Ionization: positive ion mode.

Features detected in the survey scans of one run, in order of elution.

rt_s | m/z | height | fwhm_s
1014 | 644.605 | 6.5e1 | 5
1014 | 446.331 | 6.5e1 | 7
1014 | 675.507 | 5.8e1 | 4
1014 | 791.585 | 4.8e1 | 8
1014 | 472.363 | 4.7e1 | 8
1014 | 570.584 | 3.9e1 | 6
1014 | 352.299 | 3.5e1 | 6
1014 | 562.513 | 1.3e2 | 2
1014 | 584.487 | 1.2e2 | 13
1014 | 568.573 | 1.1e2 | 19
1014 | 448.368 | 7.7e1 | 11
1014 | 672.522 | 7.4e1 | 6
1014 | 457.349 | 6.9e1 | 10
1014 | 788.593 | 6.9e1 | 20
1014 | 422.362 | 6.7e1 | 7
1014 | 497.467 | 6.0e1 | 10
1014 | 702.678 | 4.9e1 | 3
1015 | 543.437 | 1.2e2 | 52
1015 | 501.403 | 1.2e2 | 9
1015 | 635.585 | 9.2e1 | 4
1015 | 279.156 | 4.7e1 | 8
1015 | 552.532 | 1.3e2 | 6
1015 | 540.442 | 1.0e2 | 5
1015 | 453.404 | 1.0e2 | 7
1015 | 520.459 | 9.4e1 | 3
1015 | 661.508 | 7.9e1 | 6
1015 | 676.656 | 7.8e1 | 7
1015 | 500.399 | 7.4e1 | 15
1015 | 497.376 | 6.8e1 | 6
1015 | 460.366 | 6.5e1 | 5
1015 | 649.623 | 6.3e1 | 7
1015 | 149.019 | 6.2e1 | 5
1016 | 487.382 | 1.4e2 | 7
1016 | 662.623 | 1.1e2 | 6
1016 | 510.483 | 9.7e1 | 4
1016 | 429.309 | 7.8e1 | 13
1016 | 369.308 | 6.7e1 | 10
1016 | 721.594 | 6.7e1 | 4
1016 | 368.304 | 5.5e1 | 5
1016 | 790.599 | 5.2e1 | 4
1016 | 385.279 | 4.0e1 | 6
1016 | 357.257 | 1.4e2 | 45
1016 | 646.617 | 1.0e2 | 3
1016 | 392.290 | 9.5e1 | 6
1016 | 405.310 | 8.4e1 | 9
1016 | 535.485 | 7.6e1 | 4
1016 | 486.384 | 6.3e1 | 4
1016 | 402.289 | 5.5e1 | 9
1016 | 716.690 | 5.4e1 | 5
1016 | 359.235 | 4.5e1 | 9
1016 | 195.121 | 3.7e1 | 7
1016 | 835.233 | 3.4e1 | 3
1017 | 459.351 | 1.2e2 | 7
1017 | 850.245 | 1.1e2 | 6
1017 | 669.559 | 8.9e1 | 8
1017 | 667.545 | 7.8e1 | 4
1017 | 698.604 | 7.4e1 | 5
1017 | 462.392 | 6.6e1 | 5
1017 | 408.349 | 6.3e1 | 10
1017 | 672.629 | 6.2e1 | 5
1017 | 526.535 | 5.6e1 | 3
1017 | 336.283 | 5.1e1 | 8
1017 | 651.651 | 4.0e1 | 4
1017 | 524.490 | 1.4e2 | 5
1017 | 553.449 | 1.1e2 | 5
1017 | 627.523 | 9.8e1 | 3
1017 | 832.235 | 5.9e1 | 33
1017 | 322.289 | 3.9e1 | 6
1018 | 441.352 | 1.2e2 | 6
1018 | 540.425 | 7.4e1 | 4
1018 | 645.593 | 6.2e1 | 5
1018 | 426.379 | 5.3e1 | 9
1018 | 535.459 | 1.4e2 | 3
1018 | 561.464 | 1.4e2 | 3
1018 | 438.372 | 1.4e2 | 3
1018 | 642.546 | 1.3e2 | 6
1018 | 480.426 | 1.3e2 | 4
1018 | 464.397 | 1.1e2 | 13
1018 | 533.458 | 1.1e2 | 8
1018 | 550.178 | 7.8e1 | 4
1018 | 367.307 | 7.6e1 | 9
1018 | 417.308 | 7.0e1 | 7
1018 | 557.088 | 5.8e1 | 4
1018 | 649.633 | 5.7e1 | 5
1018 | 519.135 | 4.8e1 | 4
1019 | 522.474 | 1.4e2 | 4
1019 | 531.427 | 1.3e2 | 8
1019 | 588.537 | 8.8e1 | 4
1019 | 367.302 | 6.6e1 | 6
1019 | 717.563 | 6.3e1 | 5
1019 | 551.173 | 5.9e1 | 4
1019 | 425.217 | 3.6e1 | 4
1019 | 576.530 | 1.4e2 | 9
1019 | 501.399 | 1.3e2 | 5
1019 | 559.460 | 1.1e2 | 4
1019 | 663.633 | 5.5e1 | 4
1019 | 383.327 | 5.3e1 | 6
1020 | 764.529 | 1.4e2 | 3
1020 | 582.583 | 1.1e2 | 9
1020 | 640.546 | 1.1e2 | 4
1020 | 789.455 | 8.4e1 | 4
1020 | 663.475 | 8.1e1 | 3
1020 | 651.526 | 6.9e1 | 7
1020 | 359.239 | 3.7e1 | 4
1020 | 587.481 | 1.4e2 | 4
1020 | 668.582 | 8.0e1 | 6
1020 | 725.599 | 6.0e1 | 8
1021 | 537.497 | 1.1e2 | 3
1021 | 470.450 | 5.6e1 | 6
1021 | 495.443 | 1.2e2 | 9
1021 | 380.312 | 8.7e1 | 6
1021 | 291.246 | 4.6e1 | 6
1021 | 229.138 | 4.0e1 | 3
1022 | 641.524 | 1.2e2 | 8
1022 | 437.368 | 1.2e2 | 10
1022 | 532.462 | 1.0e2 | 7
1022 | 462.384 | 9.5e1 | 16
1022 | 714.571 | 6.6e1 | 6
1022 | 906.733 | 5.1e1 | 4
1022 | 434.361 | 4.8e1 | 4
1022 | 755.602 | 4.7e1 | 2
1022 | 556.573 | 4.0e1 | 7
1022 | 508.458 | 1.4e2 | 16
1022 | 646.607 | 1.1e2 | 3
1022 | 558.469 | 1.1e2 | 5
1022 | 533.468 | 9.7e1 | 6
1022 | 611.506 | 9.2e1 | 11
1022 | 539.518 | 8.4e1 | 7
1022 | 512.509 | 8.2e1 | 24
1022 | 749.537 | 4.9e1 | 8
1023 | 699.585 | 1.1e2 | 24
1023 | 490.408 | 9.9e1 | 4
1023 | 403.297 | 8.2e1 | 24
1023 | 686.541 | 8.1e1 | 4
1023 | 704.675 | 7.5e1 | 3
1023 | 427.383 | 6.6e1 | 6
1023 | 511.496 | 5.4e1 | 3
1023 | 470.352 | 5.4e1 | 6
1023 | 499.394 | 1.4e2 | 21
1023 | 543.440 | 1.4e2 | 21
1023 | 648.621 | 1.4e2 | 25
1023 | 582.587 | 1.4e2 | 4
1023 | 521.462 | 1.2e2 | 24
1023 | 607.575 | 1.2e2 | 7
1023 | 598.502 | 1.1e2 | 6
1023 | 541.445 | 1.1e2 | 6
1023 | 435.354 | 1.1e2 | 7
1023 | 726.623 | 1.0e2 | 11
1023 | 654.550 | 9.8e1 | 4
1023 | 516.427 | 8.6e1 | 8
1023 | 658.627 | 7.8e1 | 6
1023 | 705.533 | 7.8e1 | 7
1023 | 570.584 | 5.2e1 | 6
1023 | 226.177 | 4.4e1 | 3
1024 | 584.484 | 1.4e2 | 10
1024 | 657.542 | 1.3e2 | 8
1024 | 596.485 | 1.1e2 | 7
1024 | 644.592 | 1.1e2 | 11
1024 | 502.410 | 1.1e2 | 20
1024 | 746.564 | 1.1e2 | 8
1024 | 595.491 | 9.9e1 | 4
1024 | 523.488 | 9.8e1 | 8
1024 | 530.429 | 9.4e1 | 6
1024 | 610.498 | 8.7e1 | 5
1024 | 511.389 | 7.4e1 | 9
1024 | 422.363 | 6.7e1 | 3
1024 | 718.690 | 6.4e1 | 7
1024 | 788.605 | 5.8e1 | 6
1024 | 193.157 | 4.4e1 | 4
1024 | 732.724 | 4.2e1 | 6
1024 | 650.628 | 1.4e2 | 6
1024 | 452.394 | 1.2e2 | 13
1024 | 655.546 | 1.2e2 | 12
1024 | 610.615 | 1.1e2 | 5
1024 | 425.369 | 1.0e2 | 17
1024 | 698.590 | 1.0e2 | 8
1024 | 417.309 | 9.5e1 | 4
1024 | 728.599 | 9.3e1 | 4
1024 | 406.323 | 8.5e1 | 8
1024 | 716.559 | 8.3e1 | 6
1024 | 683.554 | 8.1e1 | 4
1024 | 431.333 | 7.9e1 | 3
1024 | 754.642 | 6.5e1 | 5
1024 | 741.616 | 6.1e1 | 8
1024 | 384.341 | 6.1e1 | 4
1024 | 402.293 | 6.1e1 | 4
1024 | 498.495 | 5.7e1 | 16
1025 | 546.476 | 1.4e2 | 11
1025 | 476.401 | 1.2e2 | 13
1025 | 673.560 | 1.2e2 | 11
1025 | 664.663 | 1.1e2 | 4
1025 | 669.559 | 1.0e2 | 11
1025 | 653.533 | 9.9e1 | 10
1025 | 791.589 | 7.5e1 | 4
1025 | 666.678 | 7.4e1 | 9
1025 | 392.293 | 7.2e1 | 12
1025 | 692.697 | 6.6e1 | 8
1025 | 497.474 | 6.6e1 | 5
1025 | 251.183 | 3.9e1 | 6
1025 | 596.595 | 1.4e2 | 9
